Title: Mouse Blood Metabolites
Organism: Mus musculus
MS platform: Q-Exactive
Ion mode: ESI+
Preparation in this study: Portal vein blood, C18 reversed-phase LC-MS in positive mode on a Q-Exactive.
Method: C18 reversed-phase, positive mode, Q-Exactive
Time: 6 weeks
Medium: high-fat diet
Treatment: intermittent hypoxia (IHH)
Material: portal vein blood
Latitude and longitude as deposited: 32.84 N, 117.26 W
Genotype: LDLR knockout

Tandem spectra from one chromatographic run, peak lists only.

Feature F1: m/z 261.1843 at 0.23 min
57.071 (25), 84.961 (18), 116.054 (6), 136.063 (4), 189.809 (4), 205.125 (6), 243.214 (7), 261.184 (100)

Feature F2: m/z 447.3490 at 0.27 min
104.108 (15), 112.051 (100), 164.060 (7), 216.773 (7), 221.021 (11), 274.179 (7), 280.094 (15), 324.061 (7)

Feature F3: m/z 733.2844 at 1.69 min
70.065 (100), 127.088 (17), 155.084 (20), 183.079 (21), 184.077 (21), 185.094 (8), 213.087 (46), 224.107 (10), 270.108 (34), 362.146 (24)

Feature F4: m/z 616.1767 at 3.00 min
59.049 (10), 59.052 (3), 117.090 (5), 175.133 (2), 498.150 (11), 499.154 (5), 557.163 (41), 558.166 (21), 559.170 (3), 616.176 (100)

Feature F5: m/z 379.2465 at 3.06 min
62.042 (4), 82.066 (4), 115.006 (4), 217.084 (4), 264.273 (21), 379.246 (100)

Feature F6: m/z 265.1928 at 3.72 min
93.070 (4), 98.984 (100), 107.086 (3), 155.047 (10), 171.117 (4), 181.101 (5), 183.117 (9), 223.148 (20), 224.152 (5), 265.195 (41)

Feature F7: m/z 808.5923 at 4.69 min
81.070 (3), 86.096 (20), 95.085 (3), 125.002 (4), 146.982 (31), 184.074 (100), 625.517 (5)

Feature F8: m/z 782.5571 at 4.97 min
57.070 (2), 60.081 (2), 81.070 (2), 86.096 (24), 95.086 (3), 125.000 (5), 146.982 (35), 184.074 (100), 599.500 (3)

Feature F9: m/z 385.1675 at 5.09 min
140.985 (42), 143.000 (26), 155.001 (28), 169.016 (33), 174.990 (45), 184.074 (44), 189.006 (100), 191.004 (45), 205.016 (26), 211.030 (27)

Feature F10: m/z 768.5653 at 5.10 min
60.081 (2), 86.097 (17), 125.000 (4), 146.982 (15), 184.074 (100), 185.077 (5)

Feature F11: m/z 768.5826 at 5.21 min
86.097 (15), 125.000 (4), 146.982 (10), 184.074 (100), 185.077 (5)

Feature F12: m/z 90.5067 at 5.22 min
52.019 (7), 56.965 (10), 57.935 (20), 59.931 (9), 72.937 (19), 74.938 (5), 84.947 (5), 87.004 (41), 88.004 (100), 89.002 (47)

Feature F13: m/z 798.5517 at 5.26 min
86.097 (25), 125.000 (5), 146.982 (6), 162.956 (14), 184.074 (100), 185.077 (7)

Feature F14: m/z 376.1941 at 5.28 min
95.087 (5), 184.076 (4), 189.009 (12), 203.025 (5), 333.151 (22), 334.163 (5), 335.167 (100), 336.169 (31), 337.175 (16), 353.178 (13)

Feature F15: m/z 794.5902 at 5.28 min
60.081 (2), 86.097 (18), 125.000 (4), 146.982 (17), 184.074 (100), 185.077 (5)

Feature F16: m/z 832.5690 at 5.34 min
60.081 (3), 67.055 (3), 81.070 (3), 86.097 (23), 93.070 (4), 95.086 (3), 125.000 (5), 146.982 (22), 184.074 (100), 649.515 (3)

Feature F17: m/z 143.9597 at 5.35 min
62.929 (14), 103.956 (12), 121.966 (100)

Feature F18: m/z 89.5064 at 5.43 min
55.935 (4), 57.935 (14), 71.941 (4), 72.081 (5), 72.937 (40), 74.998 (10), 77.999 (5), 86.006 (4), 87.004 (100), 88.004 (89)

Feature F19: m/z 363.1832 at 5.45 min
169.016 (22), 174.990 (61), 184.074 (32), 185.014 (24), 189.006 (100), 191.001 (32), 203.025 (28), 211.030 (39), 213.046 (24), 229.037 (23)

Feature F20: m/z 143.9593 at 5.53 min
62.929 (13), 103.956 (13), 121.966 (100)

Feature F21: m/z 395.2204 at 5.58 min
116.973 (34), 158.995 (29), 173.011 (50), 174.992 (64), 177.008 (42), 189.006 (73), 313.167 (31), 331.178 (100), 333.173 (35), 349.188 (62)

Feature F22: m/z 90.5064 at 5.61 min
52.019 (7), 55.935 (3), 57.935 (19), 59.931 (8), 72.937 (25), 74.938 (4), 84.946 (4), 87.004 (59), 88.004 (100), 89.002 (48)

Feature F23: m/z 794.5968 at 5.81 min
60.081 (2), 86.096 (15), 125.000 (4), 146.982 (13), 184.074 (100), 185.077 (5)

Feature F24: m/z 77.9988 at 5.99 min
52.019 (100), 53.003 (2), 55.018 (3), 61.012 (4), 63.998 (7), 72.938 (6)

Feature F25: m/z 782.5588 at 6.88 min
60.081 (2), 86.096 (21), 87.044 (3), 125.000 (5), 146.982 (20), 184.074 (100), 185.077 (5), 599.499 (2)

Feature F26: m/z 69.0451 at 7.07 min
55.042 (1), 69.045 (100)

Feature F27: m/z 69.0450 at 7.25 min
55.042 (1), 69.045 (100)

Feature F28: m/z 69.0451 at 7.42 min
55.042 (1), 69.045 (100)

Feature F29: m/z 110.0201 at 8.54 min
70.942 (5), 72.937 (2), 77.999 (6), 86.006 (3), 87.004 (100), 88.004 (11), 88.952 (3), 96.009 (13), 97.009 (8)

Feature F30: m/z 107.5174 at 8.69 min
67.029 (5), 67.055 (5), 67.935 (26), 72.937 (9), 79.054 (5), 85.007 (5), 86.006 (100), 88.004 (8), 95.012 (17), 97.010 (9)
